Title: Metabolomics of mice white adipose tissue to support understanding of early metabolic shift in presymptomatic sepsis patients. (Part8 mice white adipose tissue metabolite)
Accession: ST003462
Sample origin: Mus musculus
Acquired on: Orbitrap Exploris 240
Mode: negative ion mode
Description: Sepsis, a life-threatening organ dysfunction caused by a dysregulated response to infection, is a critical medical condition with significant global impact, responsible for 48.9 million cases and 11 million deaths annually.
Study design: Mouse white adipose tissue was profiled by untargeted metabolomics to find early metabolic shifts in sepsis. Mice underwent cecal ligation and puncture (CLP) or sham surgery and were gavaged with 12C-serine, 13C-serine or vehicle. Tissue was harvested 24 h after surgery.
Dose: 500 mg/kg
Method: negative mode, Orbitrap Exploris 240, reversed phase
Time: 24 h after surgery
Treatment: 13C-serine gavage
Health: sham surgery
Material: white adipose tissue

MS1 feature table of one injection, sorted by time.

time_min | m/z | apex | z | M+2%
10.57 | 527.808 | 2.6e4 | - | -
10.57 | 186.853 | 2.6e4 | - | -
10.58 | 519.778 | 4.1e4 | - | -
10.58 | 220.945 | 3.1e4 | - | -
10.58 | 350.857 | 2.9e4 | - | -
10.58 | 204.974 | 2.9e4 | - | -
10.58 | 611.717 | 2.8e4 | - | -
10.58 | 293.179 | 2.7e4 | - | -
10.60 | 102.934 | 8.5e4 | - | -
10.60 | 155.897 | 3.8e4 | - | -
10.60 | 348.839 | 3.6e4 | - | -
10.60 | 154.974 | 3.3e4 | - | -
10.60 | 790.696 | 3.0e4 | - | -
10.61 | 342.854 | 5.2e4 | - | -
10.61 | 142.929 | 4.7e4 | - | -
10.61 | 259.872 | 4.4e4 | - | -
10.61 | 89.941 | 3.9e4 | - | -
10.61 | 216.870 | 3.9e4 | - | -
10.61 | 372.900 | 3.9e4 | - | -
10.61 | 260.902 | 3.5e4 | - | -
10.61 | 344.864 | 3.0e4 | - | -
10.62 | 219.951 | 1.2e5 | - | -
10.62 | 309.857 | 4.8e4 | - | -
10.62 | 124.891 | 4.5e4 | - | -
10.62 | 222.841 | 3.1e4 | - | -
10.62 | 119.033 | 2.7e4 | - | -
10.63 | 199.887 | 5.9e4 | - | -
10.63 | 112.988 | 5.1e4 | - | -
10.63 | 308.863 | 4.1e4 | - | -
10.63 | 756.739 | 3.5e4 | - | -
10.63 | 141.936 | 3.0e4 | - | -
10.63 | 146.943 | 2.6e4 | - | -
10.64 | 552.776 | 2.7e4 | - | -
10.64 | 189.889 | 2.7e4 | - | -
10.65 | 428.101 | 4.2e4 | - | -
10.65 | 367.877 | 3.3e4 | - | -
10.65 | 248.922 | 3.2e4 | - | -
10.66 | 102.934 | 8.4e4 | - | -
10.66 | 426.103 | 7.5e4 | - | -
10.66 | 462.877 | 6.5e4 | - | -
10.66 | 294.880 | 4.7e4 | - | -
10.66 | 468.816 | 3.7e4 | - | -
10.66 | 553.876 | 3.5e4 | - | -
10.66 | 187.098 | 3.2e4 | - | -
10.66 | 576.862 | 3.2e4 | - | -
10.67 | 233.890 | 4.7e4 | - | -
10.67 | 318.798 | 4.5e4 | - | -
10.67 | 466.796 | 3.0e4 | - | -
10.67 | 318.891 | 2.6e4 | - | -
10.69 | 679.704 | 3.4e4 | - | -
10.69 | 402.851 | 3.0e4 | - | -
10.69 | 437.814 | 3.0e4 | - | -
10.69 | 267.906 | 2.8e4 | - | -
10.69 | 227.887 | 2.8e4 | - | -
10.70 | 394.818 | 3.8e4 | - | -
10.70 | 347.841 | 3.7e4 | - | -
10.70 | 365.884 | 2.6e4 | - | -
10.70 | 100.936 | 2.6e4 | - | -
10.70 | 538.826 | 2.6e4 | - | -
10.72 | 104.929 | 4.8e4 | - | -
10.72 | 463.889 | 3.8e4 | - | -
10.72 | 218.868 | 3.5e4 | - | -
10.72 | 357.922 | 3.4e4 | - | -
10.72 | 618.735 | 2.7e4 | - | -
10.73 | 162.933 | 4.0e4 | - | -
10.73 | 617.768 | 3.6e4 | - | -
10.74 | 102.934 | 8.2e4 | - | -
10.74 | 306.908 | 2.9e4 | - | -
10.74 | 532.811 | 2.6e4 | - | -
10.74 | 321.872 | 2.6e4 | - | -
10.75 | 271.874 | 3.9e4 | - | -
10.75 | 101.981 | 3.8e4 | - | -
10.75 | 488.780 | 3.4e4 | - | -
10.76 | 766.695 | 3.4e4 | - | -
10.76 | 117.000 | 3.3e4 | - | -
10.76 | 181.907 | 2.7e4 | - | -
10.77 | 224.909 | 4.9e4 | - | -
10.77 | 518.831 | 4.3e4 | - | -
10.77 | 218.952 | 3.6e4 | - | -
10.77 | 748.724 | 3.5e4 | - | -
10.77 | 204.897 | 2.9e4 | - | -
10.77 | 532.788 | 2.6e4 | - | -
10.78 | 182.902 | 4.1e4 | - | -
10.78 | 174.952 | 4.0e4 | - | -
10.78 | 193.997 | 3.0e4 | - | -
10.78 | 350.858 | 2.6e4 | - | -
10.79 | 778.711 | 4.3e4 | - | -
10.79 | 276.896 | 3.3e4 | - | -
10.79 | 256.867 | 3.3e4 | - | -
10.79 | 262.858 | 2.6e4 | - | -
10.80 | 624.755 | 4.7e4 | - | -
10.80 | 333.864 | 3.0e4 | - | -
10.80 | 141.936 | 2.9e4 | - | -
10.80 | 324.908 | 2.9e4 | - | -
10.80 | 259.872 | 2.8e4 | - | -
10.80 | 209.928 | 2.7e4 | - | -
10.81 | 159.887 | 4.1e4 | - | -
10.81 | 201.867 | 3.7e4 | - | -
10.81 | 204.974 | 3.2e4 | - | -
10.81 | 179.903 | 2.7e4 | - | -
10.82 | 321.211 | 1.1e5 | - | -
10.82 | 325.906 | 4.0e4 | - | -
10.82 | 522.777 | 3.8e4 | - | -
10.82 | 530.792 | 3.6e4 | - | -
10.82 | 118.993 | 3.5e4 | - | -
10.82 | 221.842 | 3.4e4 | - | -
10.82 | 147.942 | 3.2e4 | - | -
10.82 | 417.849 | 3.1e4 | - | -
10.84 | 557.337 | 7.1e4 | - | -
10.84 | 407.879 | 3.6e4 | - | -
10.84 | 472.812 | 2.7e4 | - | -
10.85 | 131.944 | 4.7e4 | - | -
10.85 | 202.929 | 4.0e4 | - | -
10.85 | 756.741 | 3.7e4 | - | -
10.85 | 594.838 | 3.1e4 | - | -
10.86 | 212.921 | 5.2e4 | - | -
10.86 | 678.796 | 3.3e4 | - | -
10.86 | 539.826 | 3.0e4 | - | -
10.86 | 452.923 | 2.7e4 | - | -
10.86 | 208.977 | 2.6e4 | - | -
10.87 | 384.935 | 5.6e4 | - | -
10.87 | 186.934 | 3.4e4 | - | -
10.87 | 327.906 | 3.3e4 | - | -
10.88 | 624.707 | 4.5e4 | - | -
10.88 | 256.921 | 3.8e4 | - | -
10.88 | 119.033 | 3.2e4 | - | -
10.89 | 398.887 | 3.6e4 | - | -
10.89 | 591.762 | 3.5e4 | - | -
10.90 | 102.933 | 7.3e4 | - | -
10.90 | 488.779 | 4.0e4 | - | -
10.90 | 403.849 | 3.7e4 | - | -
10.91 | 414.851 | 3.3e4 | - | -
10.91 | 284.878 | 3.2e4 | - | -
10.91 | 236.920 | 2.9e4 | - | -
10.91 | 330.827 | 2.9e4 | - | -
10.93 | 251.938 | 4.9e4 | - | -
10.93 | 171.947 | 3.6e4 | - | -
10.95 | 458.862 | 5.0e4 | - | -
10.95 | 121.923 | 5.0e4 | - | -
10.95 | 171.879 | 4.8e4 | - | -
10.95 | 312.836 | 4.7e4 | - | -
10.95 | 132.923 | 3.8e4 | - | -
10.95 | 157.863 | 3.7e4 | - | -
10.95 | 203.074 | 3.2e4 | - | -
10.95 | 142.929 | 3.1e4 | - | -
10.95 | 222.841 | 2.9e4 | - | -
10.95 | 654.722 | 2.9e4 | - | -
10.95 | 816.711 | 2.8e4 | - | -
10.96 | 219.951 | 1.1e5 | - | -
10.96 | 601.363 | 4.9e4 | - | -
10.96 | 187.889 | 4.2e4 | - | -
10.96 | 263.866 | 4.1e4 | - | -
10.96 | 256.867 | 4.0e4 | - | -
10.96 | 176.949 | 3.9e4 | - | -
10.96 | 147.942 | 3.8e4 | - | -
10.96 | 790.695 | 3.6e4 | - | -
10.96 | 193.997 | 2.6e4 | - | -
10.97 | 463.890 | 4.1e4 | - | -
10.97 | 598.854 | 3.9e4 | - | -
10.97 | 617.768 | 3.6e4 | - | -
10.97 | 117.000 | 3.0e4 | - | -
10.97 | 167.923 | 2.8e4 | - | -
10.98 | 102.933 | 1.0e5 | - | -
10.98 | 793.691 | 5.2e4 | - | -
10.98 | 231.871 | 4.3e4 | - | -
10.98 | 641.777 | 3.4e4 | - | -
10.98 | 372.900 | 3.4e4 | - | -
10.98 | 100.953 | 2.6e4 | - | -
10.99 | 764.694 | 4.3e4 | - | -
10.99 | 305.870 | 3.0e4 | - | -
10.99 | 402.851 | 2.7e4 | - | -
11.00 | 288.936 | 4.0e4 | - | -
11.00 | 357.922 | 3.8e4 | - | -
11.00 | 191.946 | 3.2e4 | - | -
11.00 | 455.787 | 3.2e4 | - | -
11.00 | 321.872 | 2.9e4 | - | -
11.00 | 405.849 | 2.9e4 | - | -
11.01 | 124.891 | 5.0e4 | - | -
11.01 | 284.878 | 4.5e4 | - | -
11.01 | 328.891 | 4.4e4 | - | -
11.01 | 611.717 | 4.0e4 | - | -
11.01 | 165.894 | 3.9e4 | - | -
11.01 | 246.908 | 3.1e4 | - | -
11.02 | 576.862 | 3.9e4 | - | -
11.02 | 251.915 | 3.9e4 | - | -
11.02 | 248.922 | 3.1e4 | - | -
11.03 | 149.004 | 4.4e4 | - | -
11.03 | 271.228 | 3.9e4 | - | -
11.03 | 538.801 | 3.6e4 | - | -
11.03 | 766.696 | 3.6e4 | - | -
11.03 | 481.793 | 2.8e4 | - | -
11.03 | 261.881 | 2.8e4 | - | -
11.04 | 219.951 | 8.0e4 | - | -
11.04 | 102.933 | 7.5e4 | - | -
11.04 | 778.710 | 4.0e4 | - | -
11.04 | 147.935 | 3.4e4 | - | -
11.04 | 538.826 | 3.4e4 | - | -
11.04 | 187.097 | 3.3e4 | - | -
11.04 | 89.941 | 3.2e4 | - | -
11.06 | 162.934 | 3.9e4 | - | -
11.06 | 539.826 | 3.4e4 | - | -
11.06 | 594.838 | 3.3e4 | - | -
11.06 | 202.929 | 3.2e4 | - | -
11.06 | 330.826 | 2.8e4 | - | -
11.07 | 265.148 | 5.1e4 | - | -
11.07 | 238.858 | 4.3e4 | - | -
11.07 | 181.907 | 4.3e4 | - | -
11.07 | 274.960 | 4.2e4 | - | -
11.07 | 130.984 | 3.3e4 | - | -
11.07 | 143.914 | 2.7e4 | - | -
11.08 | 223.901 | 1.1e5 | - | -
11.08 | 276.896 | 3.3e4 | - | -
11.09 | 410.812 | 6.1e4 | - | -
11.09 | 166.994 | 3.6e4 | - | -
11.09 | 541.824 | 3.6e4 | - | -
11.09 | 343.893 | 3.1e4 | - | -
11.09 | 348.839 | 3.0e4 | - | -
11.09 | 131.944 | 2.9e4 | - | -
11.10 | 355.849 | 3.8e4 | - | -
11.11 | 201.867 | 4.8e4 | - | -
11.11 | 142.929 | 4.5e4 | - | -
11.11 | 171.947 | 4.4e4 | - | -
11.11 | 218.868 | 3.7e4 | - | -
11.11 | 244.884 | 3.0e4 | - | -
11.11 | 248.922 | 2.6e4 | - | -
11.12 | 102.934 | 8.6e4 | - | -
11.12 | 519.778 | 5.0e4 | - | -
11.12 | 690.750 | 4.7e4 | - | -
11.12 | 302.874 | 4.6e4 | - | -
11.12 | 141.936 | 4.5e4 | - | -
11.12 | 147.939 | 4.3e4 | - | -
11.12 | 669.750 | 4.0e4 | - | -
11.12 | 184.890 | 3.8e4 | - | -
11.12 | 159.008 | 3.6e4 | - | -
11.12 | 608.736 | 3.5e4 | - | -
11.12 | 204.897 | 2.8e4 | - | -
11.12 | 264.889 | 2.7e4 | - | -
11.13 | 219.951 | 1.2e5 | - | -
11.13 | 285.853 | 4.6e4 | - | -
11.13 | 417.849 | 3.6e4 | - | -
11.13 | 199.894 | 2.8e4 | - | -
11.13 | 790.696 | 2.7e4 | - | -
11.14 | 403.849 | 3.9e4 | - | -
11.14 | 306.859 | 2.7e4 | - | -
11.15 | 617.768 | 4.1e4 | - | -
11.15 | 259.872 | 3.9e4 | - | -
11.15 | 221.843 | 3.2e4 | - | -
11.17 | 223.901 | 1.3e5 | - | -
11.17 | 178.961 | 3.8e4 | - | -
11.17 | 657.717 | 3.5e4 | - | -
11.17 | 208.977 | 2.7e4 | - | -
11.18 | 496.790 | 4.9e4 | - | -
11.18 | 451.808 | 3.2e4 | - | -
11.18 | 408.843 | 2.8e4 | - | -
11.19 | 468.817 | 3.9e4 | - | -
11.19 | 320.833 | 3.4e4 | - | -
11.19 | 692.745 | 3.1e4 | - | -
11.19 | 100.953 | 3.1e4 | - | -
11.19 | 538.826 | 2.6e4 | - | -
11.20 | 223.901 | 1.2e5 | - | -
11.20 | 346.863 | 4.8e4 | - | -
11.20 | 305.870 | 3.4e4 | - | -
11.20 | 550.799 | 3.3e4 | - | -
11.20 | 517.779 | 3.1e4 | - | -
11.20 | 488.779 | 3.0e4 | - | -
11.20 | 344.864 | 2.9e4 | - | -
11.21 | 204.018 | 5.3e4 | - | -
11.21 | 363.882 | 3.5e4 | - | -
11.21 | 173.876 | 3.4e4 | - | -
11.21 | 324.908 | 3.1e4 | - | -
11.22 | 178.904 | 3.8e4 | - | -
11.22 | 532.810 | 2.7e4 | - | -
11.23 | 172.894 | 4.0e4 | - | -
11.23 | 130.984 | 2.6e4 | - | -
11.24 | 519.779 | 4.4e4 | - | -
11.24 | 325.907 | 4.1e4 | - | -
11.24 | 327.906 | 3.5e4 | - | -
11.24 | 117.000 | 3.3e4 | - | -
11.24 | 167.924 | 2.9e4 | - | -
11.24 | 290.890 | 2.7e4 | - | -
11.25 | 256.868 | 3.5e4 | - | -
11.25 | 260.902 | 3.1e4 | - | -
11.25 | 535.807 | 2.9e4 | - | -
11.26 | 579.812 | 4.1e4 | - | -
11.26 | 156.895 | 3.6e4 | - | -
11.26 | 321.872 | 2.7e4 | - | -
11.28 | 132.923 | 3.8e4 | - | -
11.28 | 165.894 | 3.6e4 | - | -
11.28 | 426.104 | 3.4e4 | - | -
11.28 | 218.869 | 3.4e4 | - | -
11.28 | 199.851 | 3.4e4 | - | -
11.28 | 385.163 | 3.0e4 | - | -
11.28 | 464.164 | 2.9e4 | - | -
11.28 | 284.878 | 2.6e4 | - | -
11.29 | 616.768 | 5.0e4 | - | -
11.29 | 319.890 | 3.4e4 | - | -
11.29 | 202.929 | 3.1e4 | - | -
11.30 | 191.946 | 3.3e4 | - | -
11.30 | 318.891 | 2.7e4 | - | -
11.30 | 482.811 | 2.6e4 | - | -
11.31 | 669.749 | 3.9e4 | - | -
11.31 | 624.707 | 3.2e4 | - | -
11.31 | 591.762 | 3.1e4 | - | -
11.31 | 187.097 | 2.8e4 | - | -
11.31 | 339.859 | 2.7e4 | - | -
11.32 | 219.951 | 1.2e5 | - | -
11.32 | 414.851 | 3.4e4 | - | -
11.32 | 417.849 | 3.2e4 | - | -
11.33 | 380.922 | 4.6e4 | - | -
11.33 | 507.834 | 3.8e4 | - | -
11.33 | 494.815 | 3.2e4 | - | -
11.33 | 553.876 | 3.1e4 | - | -
11.34 | 308.864 | 5.0e4 | - | -
11.35 | 244.884 | 4.2e4 | - | -
11.35 | 463.890 | 4.0e4 | - | -
11.35 | 493.819 | 2.9e4 | - | -
11.35 | 337.876 | 2.7e4 | - | -
11.36 | 102.934 | 8.7e4 | - | -
11.36 | 214.880 | 4.3e4 | - | -
11.36 | 437.814 | 3.5e4 | - | -
11.36 | 119.033 | 3.3e4 | - | -
11.36 | 203.074 | 3.2e4 | - | -
11.37 | 266.896 | 4.5e4 | - | -
11.37 | 678.797 | 4.0e4 | - | -
11.37 | 218.952 | 3.7e4 | - | -
11.37 | 89.941 | 3.4e4 | - | -
11.37 | 606.735 | 3.4e4 | - | -
11.37 | 184.890 | 3.2e4 | - | -
11.38 | 236.920 | 3.6e4 | - | -
11.38 | 327.906 | 3.3e4 | - | -
11.38 | 690.694 | 2.9e4 | - | -
11.38 | 100.936 | 2.7e4 | - | -
11.38 | 314.848 | 2.7e4 | - | -
11.40 | 672.780 | 5.0e4 | - | -
11.40 | 756.740 | 3.6e4 | - | -
11.40 | 350.858 | 3.0e4 | - | -
11.41 | 483.792 | 3.2e4 | - | -
11.41 | 402.851 | 3.1e4 | - | -
11.41 | 167.924 | 2.8e4 | - | -
11.42 | 289.895 | 4.9e4 | - | -
11.42 | 635.756 | 3.6e4 | - | -
11.42 | 320.834 | 3.4e4 | - | -
11.42 | 340.203 | 3.2e4 | - | -
11.43 | 209.919 | 4.6e4 | - | -
11.43 | 130.984 | 4.1e4 | - | -
11.43 | 318.798 | 4.0e4 | - | -
11.43 | 100.953 | 3.5e4 | - | -
11.43 | 292.883 | 3.3e4 | - | -
11.44 | 219.950 | 1.0e5 | - | -
11.44 | 274.960 | 4.9e4 | - | -
11.44 | 617.768 | 3.7e4 | - | -
11.44 | 418.846 | 3.4e4 | - | -
11.44 | 494.816 | 3.4e4 | - | -
11.44 | 594.838 | 3.2e4 | - | -
11.44 | 477.778 | 3.2e4 | - | -
11.44 | 138.899 | 2.9e4 | - | -
11.44 | 154.974 | 2.8e4 | - | -
11.45 | 450.843 | 3.5e4 | - | -
11.45 | 159.008 | 3.2e4 | - | -
11.45 | 215.862 | 3.1e4 | - | -
11.46 | 624.708 | 3.5e4 | - | -
11.46 | 256.868 | 3.3e4 | - | -
11.46 | 146.943 | 2.8e4 | - | -
11.47 | 228.897 | 4.7e4 | - | -
11.47 | 365.884 | 4.2e4 | - | -
11.47 | 367.877 | 3.3e4 | - | -
11.47 | 306.908 | 3.2e4 | - | -
11.47 | 260.902 | 3.1e4 | - | -
11.47 | 472.812 | 2.8e4 | - | -
11.48 | 102.933 | 8.3e4 | - | -
11.48 | 276.896 | 3.3e4 | - | -
11.48 | 189.940 | 3.0e4 | - | -
11.49 | 238.858 | 3.4e4 | - | -
11.50 | 462.878 | 7.2e4 | - | -
11.50 | 173.876 | 3.6e4 | - | -
11.50 | 206.855 | 3.4e4 | - | -
11.50 | 602.765 | 3.2e4 | - | -
11.50 | 187.098 | 3.1e4 | - | -
11.50 | 214.926 | 2.8e4 | - | -
11.50 | 167.923 | 2.8e4 | - | -
11.52 | 312.837 | 5.9e4 | - | -
11.52 | 284.878 | 4.3e4 | - | -
11.52 | 157.863 | 4.0e4 | - | -
11.52 | 131.944 | 3.9e4 | - | -
11.52 | 181.907 | 3.3e4 | - | -
11.52 | 171.947 | 3.2e4 | - | -
11.52 | 404.954 | 3.2e4 | - | -
11.53 | 372.901 | 3.8e4 | - | -
11.53 | 266.896 | 3.6e4 | - | -
11.53 | 766.695 | 3.4e4 | - | -
11.53 | 557.871 | 2.9e4 | - | -
11.53 | 606.734 | 2.8e4 | - | -
11.54 | 270.971 | 4.8e4 | - | -
11.54 | 306.925 | 3.6e4 | - | -
11.54 | 162.934 | 3.6e4 | - | -
11.54 | 437.814 | 3.4e4 | - | -
11.54 | 594.838 | 3.1e4 | - | -
11.54 | 335.881 | 2.6e4 | - | -
11.55 | 452.923 | 3.5e4 | - | -
11.55 | 179.903 | 3.2e4 | - | -
